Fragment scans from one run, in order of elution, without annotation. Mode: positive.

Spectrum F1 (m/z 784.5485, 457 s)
'76.9370','50'
'106.0611','45'
'107.0699','107'
'122.0967','999'
'123.0948','175'
'124.0877','199'
'383.1364','78'
'439.2016','123'
'495.2622','170'
'496.2683','68'
'551.3263','137'
'607.4031','67'
'665.4618','57'
'685.4271','96'

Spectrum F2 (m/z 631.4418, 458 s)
'162.1301','168'
'181.0023','154'
'195.2467','165'
'225.0373','151'
'320.1666','147'
'342.0082','144'
'368.3767','168'
'400.9796','147'
'511.3755','133'
'553.3065','140'
'586.2400','154'
'627.9162','186'
'628.2853','189'
'631.4412','999'

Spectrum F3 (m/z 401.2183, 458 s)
'133.1041','477'
'171.1134','431'
'191.1411','999'
'208.0386','462'
'222.0181','394'
'225.0313','356'
'253.0924','401'
'262.0500','454'
'288.0895','386'
'292.0725','356'
'304.1368','439'
'346.1689','356'
'347.1584','386'
'352.6795','454'

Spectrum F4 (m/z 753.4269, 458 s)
'325.3010','126'
'354.1387','132'
'367.3346','129'
'439.2090','159'
'495.2862','198'
'524.3239','126'
'648.4174','129'
'664.3430','129'
'685.4372','999'
'686.4286','505'
'687.4469','368'
'691.9179','151'
'703.4375','145'
'749.5634','140'

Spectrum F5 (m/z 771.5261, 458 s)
'108.0808','999'
'165.0422','145'
'437.2674','141'
'437.7836','191'
'438.2950','138'
'494.9337','151'
'495.2643','274'
'551.3097','381'
'684.4012','169'
'685.4357','615'
'686.4138','206'
'686.4522','163'
'686.4840','151'
'727.3992','141'

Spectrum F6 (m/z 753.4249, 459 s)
'94.0686','209'
'439.2024','109'
'495.2532','98'
'647.4056','150'
'669.4465','92'
'671.4564','92'
'685.4349','999'
'686.4324','503'
'686.5062','146'
'687.4453','131'
'690.4316','107'
'692.9211','107'
'695.4052','107'
'750.5146','133'

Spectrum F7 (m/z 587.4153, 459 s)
'255.1650','999'
'303.1483','697'
'345.1587','829'
'351.7270','905'
'368.1933','792'
'429.5069','980'
'435.1971','829'
'496.2805','773'
'526.5135','773'
'542.3927','829'
'567.2885','923'
'579.9200','961'
'583.3857','716'
'585.5124','811'

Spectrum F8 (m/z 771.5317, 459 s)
'108.0815','999'
'109.0766','483'
'110.0879','129'
'111.0547','119'
'158.9677','124'
'299.0628','119'
'337.8579','119'
'495.2652','191'
'534.3150','129'
'663.4385','204'
'685.4335','188'
'685.4432','410'
'686.4359','155'
'687.4271','168'

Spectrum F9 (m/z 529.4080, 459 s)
'134.0887','136'
'141.0871','152'
'175.0198','146'
'221.2230','133'
'270.1985','177'
'273.2628','164'
'278.1803','146'
'417.2178','127'
'428.9131','118'
'435.0062','130'
'439.4091','140'
'509.3879','133'
'527.3381','115'
'529.4061','999'

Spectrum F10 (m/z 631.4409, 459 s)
'117.0913','198'
'151.8155','275'
'201.1248','246'
'203.1055','208'
'221.0779','183'
'266.9987','227'
'303.1449','251'
'355.0756','183'
'552.4499','198'
'624.2309','314'
'628.3899','236'
'629.3781','232'
'629.4131','193'
'631.4316','999'

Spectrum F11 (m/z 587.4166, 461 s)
'184.8894','620'
'234.2203','689'
'251.1433','620'
'255.1458','741'
'255.2094','655'
'255.9317','586'
'307.0627','638'
'352.6681','862'
'375.1495','999'
'401.2305','896'
'446.2734','706'
'566.6817','844'
'584.4146','638'
'585.5025','655'

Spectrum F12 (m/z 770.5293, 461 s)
'47.0551','88'
'108.0807','999'
'109.0748','214'
'136.1012','116'
'219.1814','88'
'383.1409','116'
'438.2915','88'
'640.4055','112'
'666.3652','96'
'685.4315','298'
'688.4211','92'
'710.3304','92'
'727.3785','102'
'766.5035','94'

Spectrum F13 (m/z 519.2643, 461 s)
'145.0171','258'
'251.0455','174'
'251.1338','226'
'251.1685','284'
'299.0833','193'
'299.2657','303'
'360.2698','271'
'425.2359','258'
'447.2536','277'
'481.3199','239'
'503.2390','187'
'516.4419','251'
'517.3648','206'
'519.2612','999'

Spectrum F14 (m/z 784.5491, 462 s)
'107.0749','71'
'122.0969','999'
'123.0974','59'
'124.0870','145'
'439.2057','67'
'495.2650','135'
'496.2677','40'
'551.3308','60'
'552.3291','33'
'607.3899','57'
'608.4127','36'
'686.4548','44'
'781.0191','32'

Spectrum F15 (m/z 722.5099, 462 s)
'383.1433','42'
'439.2033','65'
'495.2646','114'
'496.2708','37'
'551.3264','62'
'607.3886','45'
'685.4343','999'
'686.4366','240'

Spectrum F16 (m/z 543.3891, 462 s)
'66.0482','75'
'82.9652','86'
'119.0853','82'
'132.0933','77'
'134.1255','118'
'219.2144','82'
'331.3375','75'
'364.1408','77'
'399.2912','82'
'470.2281','77'
'498.3884','88'
'503.3326','104'
'541.3859','122'
'543.3862','999'

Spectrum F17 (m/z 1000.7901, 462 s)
'335.2216','108'
'341.2635','175'
'439.2039','243'
'495.2639','999'
'496.2704','292'
'497.2786','137'
'551.3245','423'
'552.3221','156'
'553.3363','92'
'607.3914','368'
'608.3929','223'
'663.4498','347'
'664.4472','263'
'665.4654','135'

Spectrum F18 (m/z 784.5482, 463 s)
'107.0744','43'
'122.0974','999'
'123.0954','114'
'124.0874','152'
'383.1334','30'
'440.2006','45'
'441.2003','34'
'495.2681','77'
'551.3273','68'
'607.3864','51'
'663.4461','36'
'685.4421','31'

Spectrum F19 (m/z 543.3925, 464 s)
'151.9674','375'
'172.1065','350'
'214.1228','333'
'219.1761','325'
'249.1757','317'
'274.1845','458'
'328.6800','350'
'370.2312','400'
'396.2901','300'
'441.5306','308'
'451.3032','333'
'457.3739','300'
'458.7881','350'
'541.4287','999'

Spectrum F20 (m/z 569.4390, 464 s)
'129.0707','564'
'142.0801','611'
'157.1009','999'
'220.1790','359'
'223.1065','417'
'236.1176','441'
'250.1371','441'
'251.1456','494'
'296.9254','347'
'306.2225','353'
'307.2062','476'
'363.2690','664'
'364.2723','376'
'569.4392','347'

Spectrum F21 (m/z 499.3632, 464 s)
'146.0975','177'
'149.1298','197'
'205.2011','209'
'224.1124','160'
'254.1928','169'
'263.2199','213'
'269.1622','156'
'278.0506','169'
'292.9571','257'
'313.1925','156'
'318.1360','221'
'373.2243','156'
'441.2118','165'
'499.3589','999'

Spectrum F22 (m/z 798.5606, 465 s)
'107.0723','129'
'120.0805','103'
'133.0762','291'
'136.0198','116'
'136.1112','999'
'137.1103','191'
'251.0548','123'
'294.0960','110'
'452.8901','103'
'551.3272','129'
'685.4271','112'
'743.9635','101'
'795.0422','120'
'795.5316','228'

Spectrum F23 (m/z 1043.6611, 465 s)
'384.2870','256'
'607.3837','183'
'647.4186','329'
'648.4279','210'
'662.4522','194'
'664.3162','276'
'685.4261','243'
'691.4096','791'
'691.9150','999'
'692.4093','668'
'692.9063','223'
'693.4091','431'
'720.3767','214'
'721.3796','181'

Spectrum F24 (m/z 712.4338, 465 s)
'115.0669','301'
'215.1725','301'
'423.1738','313'
'591.3390','307'
'592.2039','445'
'594.2416','373'
'647.4326','945'
'649.2900','445'
'687.4724','999'
'688.4614','331'
'690.3930','361'
'699.4200','337'
'704.3560','500'
'709.4565','500'

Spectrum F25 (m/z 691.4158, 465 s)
'143.8473','61'
'363.8331','62'
'552.3183','60'
'607.4102','55'
'624.1407','60'
'634.1498','58'
'644.6125','55'
'647.4302','72'
'648.4080','55'
'687.4391','502'
'688.0643','68'
'688.4438','999'
'689.4394','170'
'689.5543','106'

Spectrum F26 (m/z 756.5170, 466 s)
'94.0650','999'
'224.1363','166'
'301.2037','157'
'425.2316','151'
'647.4386','199'
'648.4141','160'
'685.4331','854'
'686.4434','543'
'687.4480','350'
'691.9090','226'
'692.8928','253'
'693.4144','160'
'704.3660','160'
'754.5269','154'

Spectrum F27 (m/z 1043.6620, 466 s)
'535.2901','127'
'647.4212','437'
'648.4330','255'
'685.4427','125'
'690.4327','124'
'691.4105','460'
'691.9112','360'
'692.4099','999'
'692.9093','431'
'693.4066','234'
'693.9094','185'
'720.3740','154'
'721.3595','137'
'721.3987','160'

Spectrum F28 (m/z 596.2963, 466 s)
'91.1126','147'
'108.0839','140'
'192.8041','112'
'285.0031','115'
'310.3181','153'
'318.1431','134'
'454.2508','125'
'470.7936','128'
'496.1515','144'
'497.2760','187'
'537.2952','115'
'561.5383','128'
'593.2911','140'
'596.2936','999'

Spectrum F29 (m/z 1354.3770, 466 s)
'647.4133','54'
'648.4127','51'
'685.4344','428'
'686.4362','999'
'687.4426','700'
'688.4392','183'
'689.4485','31'
'691.4139','149'
'691.9150','82'
'692.4155','94'
'692.9099','49'
'693.4111','30'
'720.3820','38'

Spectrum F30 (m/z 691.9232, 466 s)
'115.0584','148'
'215.1638','155'
'361.1768','135'
'383.1278','185'
'411.3032','148'
'495.2672','188'
'530.1546','138'
'552.3461','182'
'607.4208','215'
'648.4232','229'
'687.4289','141'
'688.4415','999'
'689.4437','310'
'689.4786','323'

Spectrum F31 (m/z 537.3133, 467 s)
'138.1357','48'
'151.1222','43'
'193.1249','42'
'209.0221','43'
'212.9334','61'
'282.2715','50'
'327.0909','44'
'329.1458','44'
'396.1794','52'
'499.2820','45'
'517.3333','46'
'529.4265','44'
'534.3194','46'
'537.3071','999'

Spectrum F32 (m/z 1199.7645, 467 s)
'287.2960','39'
'329.0868','76'
'385.4033','39'
'533.7307','39'
'535.2475','74'
'537.3083','999'
'538.3120','449'
'539.3157','134'
'539.4188','41'
'540.3215','67'
'541.4432','44'
'685.4258','105'
'686.4320','45'
'686.4491','75'

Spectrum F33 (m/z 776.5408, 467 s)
'113.0731','123'
'114.0920','226'
'116.1069','175'
'383.1370','114'
'439.1971','463'
'495.2648','999'
'496.2672','452'
'514.0475','112'
'551.3217','408'
'552.3290','279'
'607.3904','360'
'608.3969','330'
'663.4493','402'
'664.4571','176'

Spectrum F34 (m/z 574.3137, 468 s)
'59.0754','282'
'124.0976','297'
'172.1092','297'
'197.0361','362'
'247.0597','282'
'342.2657','282'
'347.1635','304'
'364.1903','297'
'445.2019','348'
'530.2419','297'
'537.2994','999'
'537.3348','485'
'571.3438','333'
'571.4818','398'

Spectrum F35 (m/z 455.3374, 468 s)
'173.8946','784'
'206.0344','624'
'208.0392','695'
'236.0514','606'
'276.1325','838'
'295.2373','695'
'344.0538','856'
'348.6876','731'
'359.0016','999'
'360.0318','838'
'363.9586','678'
'371.2086','892'
'399.2237','624'
'414.2836','803'

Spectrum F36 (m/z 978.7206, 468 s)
'313.2285','90'
'314.1772','86'
'316.2628','999'
'317.2634','227'
'318.2696','101'
'495.2652','203'
'552.3295','110'
'607.3804','134'
'658.4329','79'
'663.4585','186'
'731.5253','79'
'975.7405','552'
'976.7380','420'
'978.7231','102'

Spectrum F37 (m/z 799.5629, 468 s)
'99.0821','88'
'107.0539','106'
'121.0874','97'
'134.0794','121'
'134.0967','148'
'136.0780','160'
'136.1111','999'
'137.1103','424'
'140.1147','109'
'401.0487','106'
'495.2550','143'
'551.3245','87'
'685.4078','131'
'797.5428','92'

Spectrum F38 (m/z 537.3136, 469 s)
'270.1265','152'
'282.2696','156'
'285.0403','165'
'289.7843','185'
'329.0736','197'
'330.0895','189'
'359.0243','189'
'381.8170','148'
'390.6568','180'
'441.1964','209'
'455.2357','173'
'534.3839','185'
'535.4564','173'
'537.3076','999'

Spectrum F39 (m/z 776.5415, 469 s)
'114.0935','809'
'439.2033','588'
'440.1985','491'
'441.2151','183'
'495.2614','999'
'495.3586','190'
'551.3269','418'
'552.3297','225'
'605.7668','190'
'607.3876','778'
'608.3984','469'
'608.4419','183'
'663.4586','263'
'664.4479','280'

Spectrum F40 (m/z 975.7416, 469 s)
'308.8860','113'
'315.1648','126'
'316.2600','450'
'317.2612','203'
'406.6867','109'
'495.2600','225'
'496.2655','126'
'496.2820','142'
'551.3246','221'
'607.3934','320'
'657.4363','124'
'663.4330','140'
'713.5036','174'
'975.7347','999'

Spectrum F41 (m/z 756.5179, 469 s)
'94.0648','999'
'175.1382','291'
'374.2904','251'
'424.2816','331'
'430.2702','303'
'439.2071','337'
'488.3976','285'
'684.1874','257'
'685.4312','782'
'686.4325','942'
'687.4446','360'
'730.8096','303'
'754.0245','342'
'754.3798','263'

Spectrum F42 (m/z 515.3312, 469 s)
'53.9172','875'
'136.0780','999'
'165.1623','714'
'195.1131','696'
'197.0389','839'
'205.0787','767'
'275.2799','714'
'291.0698','910'
'302.0092','803'
'347.1488','928'
'354.8070','821'
'426.7723','839'
'457.1997','731'
'471.2820','714'

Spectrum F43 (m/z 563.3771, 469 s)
'104.8801','146'
'122.0926','189'
'227.0630','129'
'317.0899','133'
'329.4095','159'
'341.0186','183'
'346.0762','179'
'475.3348','179'
'492.9385','149'
'531.4893','143'
'537.3510','169'
'552.3218','149'
'560.3461','166'
'563.3766','999'

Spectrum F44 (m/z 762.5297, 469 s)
'100.0794','396'
'327.0856','367'
'383.1415','396'
'439.2057','405'
'495.2597','999'
'496.2719','549'
'497.2740','256'
'551.3215','574'
'552.3260','367'
'607.3922','293'
'608.3964','537'
'664.4388','380'
'725.3659','359'
'726.3633','281'

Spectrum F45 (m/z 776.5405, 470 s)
'114.0913','507'
'383.1374','235'
'439.2016','854'
'440.2087','421'
'495.2623','626'
'496.2689','537'
'551.3266','999'
'552.3345','459'
'553.3308','235'
'607.1118','239'
'607.3851','790'
'608.3905','350'
'663.4481','265'
'664.4659','220'

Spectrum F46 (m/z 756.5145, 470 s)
'94.0655','782'
'94.0954','204'
'383.1948','187'
'439.1905','270'
'607.3987','304'
'685.4363','999'
'686.4348','833'
'687.4422','770'
'691.4005','196'
'692.4272','196'
'708.7518','200'
'721.3783','266'
'743.3884','221'
'743.5729','204'

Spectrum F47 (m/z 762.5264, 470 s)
'166.1279','392'
'383.1488','630'
'440.2154','453'
'495.2598','745'
'496.2701','999'
'551.3268','407'
'552.3225','415'
'553.3251','484'
'607.3799','622'
'607.3995','423'
'608.3925','546'
'663.4308','522'
'685.4334','838'
'707.4595','392'

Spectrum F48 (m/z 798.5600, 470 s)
'71.9119','66'
'123.0975','63'
'133.0603','75'
'133.0764','96'
'135.0883','71'
'136.1116','999'
'137.1065','207'
'496.2683','84'
'552.3328','70'
'607.3781','104'
'685.4344','94'
'750.4868','67'
'795.5583','72'
'797.0078','66'

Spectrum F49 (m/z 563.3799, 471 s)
'115.0733','731'
'138.1404','946'
'147.1217','678'
'262.2715','642'
'355.1691','892'
'408.0201','731'
'411.3194','856'
'447.3545','910'
'496.2712','999'
'504.2751','821'
'534.2778','678'
'553.3246','660'
'560.2327','749'
'560.5230','696'

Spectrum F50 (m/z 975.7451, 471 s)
'284.7244','58'
'297.1931','48'
'309.1306','76'
'310.1311','86'
'313.2243','62'
'314.2361','79'
'316.2622','999'
'316.7602','53'
'317.2699','203'
'319.2517','52'
'495.2597','60'
'607.3661','51'
'686.4353','50'
'975.7312','197'

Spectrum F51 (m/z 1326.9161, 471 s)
'439.2019','116'
'440.2044','36'
'495.2658','736'
'496.2672','234'
'497.2719','42'
'551.3263','734'
'552.3320','286'
'553.3289','61'
'607.3901','725'
'608.3940','348'
'609.3981','74'
'663.4520','999'
'664.4566','430'
'665.4595','99'

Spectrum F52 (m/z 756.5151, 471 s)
'94.0665','999'
'439.1877','200'
'453.0851','145'
'594.2297','145'
'647.4348','250'
'648.4207','170'
'665.3043','170'
'685.4332','462'
'685.6215','166'
'686.4336','839'
'691.9205','154'
'693.9202','228'
'705.3966','163'
'720.3586','151'

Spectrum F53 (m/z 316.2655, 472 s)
'160.0863','104'
'205.9660','100'
'214.1287','98'
'230.1503','147'
'232.0262','93'
'242.0673','89'
'244.1713','102'
'260.0408','97'
'285.2082','141'
'286.2151','161'
'300.1857','102'
'300.2319','504'
'301.2384','443'
'316.2644','999'

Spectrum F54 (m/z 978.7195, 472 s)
'316.2632','999'
'317.2678','235'
'318.2682','52'
'975.7429','111'
'976.7411','117'

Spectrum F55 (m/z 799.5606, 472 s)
'56.9501','61'
'134.0666','90'
'134.0965','221'
'136.0199','79'
'136.1127','999'
'137.1079','306'
'138.0997','84'
'142.1172','78'
'495.2585','105'
'583.5535','72'
'663.4423','79'
'685.4346','95'
'686.4225','83'
'797.5533','79'

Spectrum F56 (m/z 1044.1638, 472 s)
'383.3105','341'
'495.2759','354'
'496.2773','414'
'647.4171','500'
'691.4144','811'
'691.9156','802'
'692.4132','999'
'692.9109','465'
'693.4274','500'
'704.3492','367'
'1003.6379','376'
'1004.6351','367'
'1004.6462','333'
'1005.6483','346'

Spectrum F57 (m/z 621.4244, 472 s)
'107.0518','129'
'137.0618','115'
'160.1946','137'
'232.0929','159'
'381.1522','143'
'390.2162','132'
'408.9052','115'
'529.9256','126'
'572.4241','112'
'579.4740','123'
'603.3980','135'
'619.3928','244'
'619.4719','137'
'621.4193','999'

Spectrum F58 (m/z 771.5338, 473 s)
'94.0425','62'
'108.0798','999'
'109.0766','483'
'258.9781','74'
'341.1656','82'
'379.1847','69'
'383.1390','81'
'439.1969','70'
'441.2631','70'
'495.2560','117'
'551.3243','69'
'607.3866','109'
'663.4476','75'
'685.4382','85'

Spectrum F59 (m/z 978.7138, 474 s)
'102.0882','160'
'105.0738','207'
'244.1184','163'
'255.1839','160'
'310.1700','156'
'313.2288','204'
'315.2345','236'
'316.2634','999'
'317.2676','338'
'495.2554','236'
'663.4552','172'
'975.7347','603'
'976.4300','166'
'976.7411','584'

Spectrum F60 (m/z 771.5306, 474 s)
'97.9757','83'
'106.0840','80'
'107.0703','78'
'108.0811','999'
'109.0790','343'
'383.1355','78'
'439.1987','112'
'440.2124','122'
'495.2660','171'
'551.3322','155'
'594.4260','80'
'663.4401','102'
'685.4352','153'
'686.4346','99'

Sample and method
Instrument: maXis
Study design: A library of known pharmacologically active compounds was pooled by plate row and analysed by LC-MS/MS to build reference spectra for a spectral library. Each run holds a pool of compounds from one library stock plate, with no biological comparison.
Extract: methanol
Dose: 10 µM
Run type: standard
Data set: NIH Pharmacologically Active Library
Accession: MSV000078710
